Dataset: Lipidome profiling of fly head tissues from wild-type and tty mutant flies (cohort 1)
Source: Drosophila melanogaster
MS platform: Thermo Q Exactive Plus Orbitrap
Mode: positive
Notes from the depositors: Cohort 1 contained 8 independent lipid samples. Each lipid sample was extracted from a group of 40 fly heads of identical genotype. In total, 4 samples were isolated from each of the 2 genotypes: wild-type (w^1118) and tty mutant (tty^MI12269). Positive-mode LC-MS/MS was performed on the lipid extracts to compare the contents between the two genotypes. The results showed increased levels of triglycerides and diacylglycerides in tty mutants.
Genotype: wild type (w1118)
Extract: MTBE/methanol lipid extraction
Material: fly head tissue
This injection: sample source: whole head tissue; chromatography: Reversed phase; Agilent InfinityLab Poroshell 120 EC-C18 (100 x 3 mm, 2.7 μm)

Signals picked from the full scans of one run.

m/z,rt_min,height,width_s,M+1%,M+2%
886.540,12.48,7.0e4,13,-,-
366.264,12.48,6.2e4,20,-,-
792.575,12.48,5.3e5,7,-,-
575.550,12.48,2.0e5,10,-,-
778.559,12.48,1.4e5,7,-,-
353.360,12.48,9.9e4,13,-,-
900.507,12.48,9.4e4,10,-,-
901.345,12.48,9.0e4,13,89,-
444.274,12.48,8.6e4,39,-,-
794.581,12.48,7.9e4,7,-,-
371.204,12.48,6.8e4,12,-,-
383.331,12.48,6.4e4,13,-,-
791.543,12.48,6.1e4,6,-,-
397.367,12.48,5.1e4,9,-,-
763.495,12.49,2.2e5,13,-,-
859.580,12.49,1.3e5,12,50,-
962.669,12.49,8.9e4,13,58,-
452.446,12.49,6.1e4,9,-,-
415.357,12.49,5.2e4,5,-,-
769.499,12.50,5.6e5,12,-,-
885.536,12.50,2.9e5,11,-,-
864.536,12.50,1.9e5,15,-,-
652.514,12.50,1.8e5,11,34,-
834.622,12.50,1.2e5,9,74,-
616.478,12.50,1.0e5,14,-,-
579.293,12.50,8.8e4,8,-,-
602.858,12.50,8.1e4,8,-,-
834.593,12.50,7.0e4,9,-,-
379.357,12.50,6.5e4,16,-,-
696.399,12.51,4.4e5,11,74,-
736.435,12.51,4.2e5,12,86,-
352.357,12.51,2.9e5,9,-,-
906.606,12.51,2.8e5,11,52,-
793.578,12.51,2.4e5,7,-,-
626.215,12.51,2.2e5,12,-,-
307.248,12.51,1.3e5,3,-,-
868.581,12.51,1.2e5,11,-,-
840.523,12.51,1.0e5,6,-,-
508.472,12.51,9.6e4,6,-,-
779.562,12.51,9.0e4,7,-,-
848.637,12.51,8.8e4,7,-,-
875.612,12.51,8.6e4,11,-,-
640.587,12.51,8.2e4,9,-,-
948.653,12.51,8.0e4,9,59,-
353.174,12.51,7.2e4,33,-,-
823.604,12.51,7.0e4,8,-,-
799.444,12.51,6.0e4,5,-,-
569.541,12.51,5.9e4,6,-,-
542.441,12.51,5.7e4,9,-,-
372.347,12.51,5.3e4,6,-,-
522.443,12.51,5.2e4,5,-,-
670.525,12.52,4.6e5,10,41,12
899.505,12.52,1.6e5,12,-,-
758.580,12.52,1.5e5,12,-,-
571.551,12.53,2.9e5,10,-,-
758.533,12.53,1.7e5,8,44,-
576.554,12.53,8.6e4,9,-,-
628.213,12.53,7.1e4,9,-,-
394.376,12.53,5.8e4,6,-,-
621.496,12.53,5.0e4,5,-,-
650.005,12.54,5.9e4,13,-,-
379.393,12.54,1.0e5,14,-,-
462.430,12.54,7.6e4,13,-,-
368.264,12.54,6.9e4,34,-,-
393.372,12.55,1.6e5,16,-,-
442.425,12.55,7.4e4,19,-,-
800.520,12.55,6.8e4,7,-,-
831.582,12.55,6.2e4,16,-,-
742.561,12.56,3.0e5,10,44,-
604.528,12.56,2.3e5,13,-,-
526.447,12.56,1.5e5,9,-,-
700.489,12.56,1.3e5,10,-,-
627.216,12.56,1.3e5,11,-,-
811.533,12.57,5.6e5,10,46,-
849.549,12.57,2.8e5,17,-,-
755.556,12.57,1.7e5,10,44,-
675.523,12.57,1.7e5,11,-,-
416.410,12.57,1.6e5,9,30,-
752.543,12.57,1.4e5,12,-,-
526.483,12.57,8.6e4,12,-,-
375.304,12.57,7.4e4,12,-,-
503.371,12.57,5.2e4,3,-,-
589.519,12.58,4.4e5,16,-,-
692.549,12.58,2.5e5,9,50,-
856.569,12.58,2.1e5,7,67,-
818.590,12.58,1.7e5,7,50,-
796.518,12.58,1.5e5,10,-,-
690.541,12.58,1.4e5,9,-,-
740.521,12.58,1.3e5,11,-,-
705.906,12.58,6.5e4,7,-,-
589.948,12.58,5.3e4,16,-,-
648.459,12.59,1.8e5,14,42,-
434.334,12.59,1.7e5,16,-,-
750.504,12.59,1.6e5,11,-,-
748.547,12.59,1.1e5,10,-,-
741.525,12.59,9.9e4,10,-,-
355.320,12.59,9.8e4,10,-,-
371.352,12.59,9.0e4,12,-,-
887.647,12.59,8.5e4,13,-,-
686.182,12.59,7.8e4,13,-,-
345.336,12.59,6.7e4,4,-,-
331.002,12.59,5.8e4,11,-,-
871.530,12.59,5.5e4,12,-,-
714.507,12.60,4.0e5,16,47,-
463.378,12.60,7.1e4,9,-,-
753.547,12.60,6.2e4,10,-,-
309.315,12.60,6.0e4,21,-,-
415.357,12.60,5.1e4,4,-,-
339.289,12.60,5.1e4,9,-,-
789.574,12.60,2.6e5,8,-,-
590.522,12.60,2.2e5,11,29,-
530.442,12.60,6.5e4,7,-,-
534.452,12.60,6.4e4,8,-,-
310.310,12.60,5.5e4,8,-,-
486.415,12.61,5.7e5,14,40,-
503.450,12.61,5.4e5,10,16,-
795.514,12.61,3.5e5,9,-,-
492.477,12.61,2.6e5,7,-,-
395.388,12.61,1.4e5,16,-,-
595.566,12.61,1.3e5,11,39,-
644.402,12.61,1.3e5,7,-,-
393.334,12.61,1.2e5,9,-,-
897.595,12.61,1.2e5,11,-,-
795.726,12.61,1.1e5,7,-,-
793.568,12.61,7.9e4,10,-,-
526.410,12.61,5.4e4,8,-,-
929.585,12.61,5.1e4,4,-,-
1081.699,12.61,5.0e4,8,-,-
634.895,12.62,4.8e5,11,62,-
431.179,12.62,2.7e5,8,26,-
530.478,12.62,1.5e5,9,-,-
710.518,12.62,1.0e5,11,-,-
751.508,12.62,9.4e4,11,-,-
615.486,12.62,6.8e4,4,-,-
393.409,12.62,5.7e4,10,-,-
312.253,12.62,5.2e4,7,-,-
399.347,12.63,4.7e5,26,30,-
387.326,12.63,2.8e5,9,36,-
748.518,12.63,2.6e5,4,-,-
655.478,12.63,2.4e5,11,47,-
790.513,12.63,1.1e5,13,-,-
516.462,12.63,1.1e5,6,-,-
558.509,12.63,8.9e4,10,-,-
451.378,12.63,7.6e4,11,-,-
445.367,12.63,6.8e4,12,-,-
473.439,12.63,6.3e4,15,-,-
411.383,12.63,6.0e4,6,-,-
517.426,12.63,5.5e4,3,-,-
792.565,12.64,4.6e5,10,-,-
544.494,12.64,2.8e5,9,-,-
794.722,12.64,1.8e5,8,-,-
518.422,12.64,1.6e5,10,36,-
413.362,12.64,1.2e5,17,-,-
400.254,12.64,9.2e4,7,-,-
427.378,12.64,6.4e4,12,-,-
301.141,12.64,6.1e4,9,-,-
464.292,12.64,5.8e4,8,-,-
736.511,12.65,2.4e5,3,-,-
840.536,12.65,2.0e5,10,50,-
935.752,12.65,1.3e5,6,-,-
594.860,12.65,1.1e5,13,-,-
431.392,12.65,6.7e4,3,-,-
408.311,12.66,1.4e5,10,-,-
373.322,12.66,7.6e4,3,-,-
508.427,12.66,5.1e4,2,-,-
775.531,12.67,4.8e5,13,29,-
464.446,12.67,1.2e5,6,-,-
545.497,12.67,1.2e5,7,-,-
492.193,12.67,7.5e4,7,-,-
441.385,12.67,1.9e5,10,-,-
495.344,12.67,1.5e5,8,-,-
407.388,12.67,1.5e5,12,-,-
501.390,12.67,1.2e5,7,-,-
411.419,12.67,1.1e5,12,-,-
654.530,12.67,1.1e5,9,-,-
493.481,12.67,8.5e4,14,-,-
824.483,12.67,8.4e4,16,-,-
459.395,12.67,7.4e4,9,-,-
449.912,12.67,7.3e4,6,-,-
524.303,12.67,7.2e4,8,-,-
496.509,12.67,6.9e4,5,-,-
424.415,12.67,6.3e4,10,-,-
898.598,12.67,6.2e4,10,-,-
714.551,12.68,1.6e5,8,-,-
778.558,12.68,1.5e5,11,-,-
701.492,12.68,7.7e4,9,-,-
399.178,12.68,7.3e4,30,-,-
337.346,12.68,7.1e4,5,-,-
495.441,12.68,6.8e4,10,-,-
673.544,12.69,3.8e5,9,25,-
708.534,12.69,1.2e5,12,-,-
759.476,12.69,1.1e5,11,-,-
857.571,12.69,8.0e4,7,-,-
658.442,12.70,7.8e4,5,-,-
482.457,12.71,1.7e5,13,35,-
835.580,12.71,9.9e4,11,-,-
708.457,12.71,8.9e4,12,-,-
775.567,12.71,7.9e4,8,-,-
595.472,12.71,7.1e4,8,-,-
314.305,12.71,7.1e4,13,-,-
